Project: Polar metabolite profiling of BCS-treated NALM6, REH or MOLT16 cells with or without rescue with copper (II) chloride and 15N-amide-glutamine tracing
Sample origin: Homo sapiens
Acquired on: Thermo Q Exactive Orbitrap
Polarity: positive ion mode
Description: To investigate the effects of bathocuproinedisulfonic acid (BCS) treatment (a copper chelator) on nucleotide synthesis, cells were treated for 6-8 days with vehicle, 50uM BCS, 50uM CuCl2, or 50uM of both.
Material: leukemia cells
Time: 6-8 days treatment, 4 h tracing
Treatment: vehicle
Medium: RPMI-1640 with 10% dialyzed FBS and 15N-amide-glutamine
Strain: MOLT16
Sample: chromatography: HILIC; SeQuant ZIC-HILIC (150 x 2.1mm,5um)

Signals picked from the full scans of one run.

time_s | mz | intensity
522 | 197.056 | 6.7e5
522 | 133.063 | 4.7e5
522 | 218.114 | 3.0e5
522 | 384.102 | 2.6e5
522 | 332.145 | 2.4e5
522 | 149.035 | 2.3e5
523 | 362.082 | 8.5e5
523 | 86.096 | 3.7e5
523 | 98.984 | 3.3e5
523 | 420.318 | 1.5e5
525 | 322.123 | 5.3e5
525 | 241.022 | 2.2e5
525 | 531.157 | 1.8e5
526 | 135.096 | 5.1e5
526 | 81.045 | 1.6e5
526 | 342.092 | 1.4e5
526 | 565.997 | 1.3e5
528 | 94.062 | 7.4e5
528 | 284.105 | 5.9e5
528 | 314.107 | 5.5e5
528 | 258.131 | 5.4e5
528 | 71.073 | 5.4e5
528 | 252.120 | 2.2e5
528 | 431.145 | 2.2e5
528 | 433.330 | 2.0e5
528 | 612.167 | 1.0e5
529 | 88.076 | 7.1e5
529 | 515.213 | 4.5e5
529 | 296.064 | 3.7e5
529 | 180.113 | 3.3e5
529 | 294.108 | 2.7e5
529 | 676.058 | 2.1e5
529 | 221.018 | 2.0e5
529 | 283.109 | 1.8e5
529 | 454.120 | 1.8e5
529 | 235.081 | 1.6e5
529 | 147.092 | 1.5e5
529 | 270.148 | 1.2e5
529 | 667.133 | 1.1e5
531 | 432.142 | 7.1e5
531 | 98.984 | 7.0e5
531 | 86.096 | 5.9e5
531 | 132.071 | 4.7e5
531 | 395.014 | 3.5e5
531 | 113.035 | 2.7e5
531 | 199.060 | 2.5e5
531 | 211.019 | 2.1e5
531 | 197.045 | 1.5e5
531 | 309.128 | 1.3e5
531 | 89.071 | 8.5e4
532 | 251.123 | 8.1e5
532 | 296.096 | 7.7e5
532 | 71.073 | 4.6e5
532 | 166.063 | 3.4e5
532 | 363.069 | 2.4e5
532 | 288.055 | 2.3e5
532 | 189.196 | 2.2e5
532 | 300.069 | 2.2e5
532 | 251.185 | 1.8e5
533 | 293.086 | 8.3e5
533 | 129.066 | 4.9e5
533 | 258.067 | 2.4e5
533 | 293.010 | 2.0e5
533 | 198.149 | 1.2e5
533 | 244.081 | 1.1e5
533 | 340.062 | 1.1e5
535 | 390.059 | 9.4e5
535 | 408.112 | 5.1e5
535 | 386.118 | 1.5e5
535 | 329.004 | 1.4e5
535 | 361.123 | 1.2e5
535 | 139.123 | 1.0e5
536 | 207.098 | 2.7e5
536 | 119.045 | 2.6e5
536 | 282.081 | 2.4e5
536 | 405.208 | 2.4e5
536 | 393.101 | 2.2e5
536 | 164.091 | 1.8e5
536 | 355.021 | 1.5e5
536 | 279.090 | 1.3e5
536 | 284.076 | 1.2e5
536 | 401.079 | 1.1e5
536 | 228.050 | 1.1e5
536 | 348.091 | 9.0e4
538 | 275.075 | 6.8e5
538 | 334.123 | 5.9e5
538 | 110.071 | 2.7e5
538 | 343.074 | 2.2e5
538 | 429.124 | 1.8e5
538 | 414.060 | 1.3e5
538 | 216.050 | 1.2e5
538 | 308.096 | 1.2e5
538 | 340.112 | 1.1e5
538 | 331.112 | 1.1e5
538 | 188.103 | 9.4e4
538 | 264.078 | 9.3e4
538 | 363.113 | 9.1e4
539 | 323.093 | 8.4e5
539 | 379.097 | 4.5e5
539 | 383.011 | 4.4e5
539 | 391.097 | 3.9e5
539 | 276.089 | 3.5e5
539 | 105.110 | 3.5e5
539 | 248.035 | 3.0e5
539 | 353.118 | 2.6e5
539 | 316.063 | 2.0e5
539 | 165.066 | 1.6e5
539 | 259.091 | 1.6e5
539 | 406.096 | 1.5e5
539 | 88.022 | 1.5e5
539 | 292.065 | 1.3e5
539 | 275.106 | 1.1e5
539 | 245.193 | 1.1e5
539 | 317.096 | 9.6e4
539 | 407.128 | 9.3e4
539 | 280.100 | 8.4e4
541 | 389.019 | 1.9e5
541 | 267.118 | 1.7e5
541 | 211.108 | 1.4e5
541 | 207.061 | 1.3e5
541 | 376.134 | 1.2e5
541 | 72.081 | 1.2e5
541 | 269.105 | 1.2e5
541 | 190.050 | 1.1e5
541 | 393.290 | 1.1e5
541 | 227.055 | 1.0e5
541 | 212.103 | 9.7e4
542 | 355.067 | 6.2e5
542 | 419.081 | 4.5e5
542 | 164.067 | 2.6e5
542 | 150.128 | 1.5e5
542 | 144.066 | 1.4e5
544 | 164.085 | 2.8e5
544 | 270.102 | 1.5e5
544 | 318.091 | 1.2e5
544 | 344.096 | 1.2e5
544 | 415.097 | 1.2e5
544 | 199.145 | 9.6e4
545 | 181.097 | 6.8e5
545 | 686.093 | 6.2e5
545 | 123.040 | 3.3e5
545 | 332.561 | 2.4e5
545 | 119.090 | 1.0e5
547 | 136.062 | 6.7e5
548 | 437.091 | 6.2e5
548 | 130.089 | 5.0e5
548 | 73.790 | 4.3e5
548 | 295.138 | 2.8e5
548 | 73.789 | 2.1e5
548 | 117.102 | 2.0e5
550 | 508.123 | 9.4e5
550 | 848.127 | 5.0e5
550 | 85.052 | 4.5e5
550 | 81.045 | 2.2e5
550 | 351.102 | 1.7e5
551 | 236.076 | 7.6e5
551 | 130.042 | 7.0e5
551 | 192.087 | 6.4e5
551 | 123.055 | 5.5e5
551 | 101.071 | 3.6e5
551 | 137.035 | 3.5e5
551 | 362.107 | 1.8e5
551 | 103.058 | 1.5e5
552 | 266.086 | 7.2e5
552 | 75.031 | 2.8e5
552 | 233.084 | 2.2e5
552 | 80.050 | 2.2e5
552 | 113.107 | 1.5e5
554 | 85.041 | 4.7e5
554 | 552.077 | 3.6e5
554 | 243.097 | 2.9e5
554 | 344.096 | 2.9e5
554 | 507.127 | 2.8e5
554 | 179.064 | 2.7e5
555 | 183.040 | 4.9e5
555 | 258.102 | 2.8e5
555 | 195.070 | 1.9e5
557 | 85.028 | 6.9e5
557 | 130.039 | 2.8e5
557 | 103.052 | 1.6e5
558 | 130.010 | 7.6e5
558 | 148.025 | 7.5e5
558 | 368.080 | 6.0e5
558 | 97.028 | 2.5e5
560 | 255.016 | 7.4e5
560 | 83.060 | 6.2e5
560 | 531.157 | 4.6e5
560 | 475.176 | 4.2e5
560 | 144.982 | 4.0e5
560 | 85.052 | 3.2e5
560 | 393.081 | 2.2e5
560 | 145.061 | 2.1e5
561 | 311.050 | 8.6e5
561 | 145.050 | 8.0e5
561 | 325.111 | 8.0e5
561 | 127.039 | 6.2e5
561 | 133.055 | 5.7e5
561 | 725.152 | 5.5e5
561 | 435.019 | 3.1e5
561 | 222.061 | 3.0e5
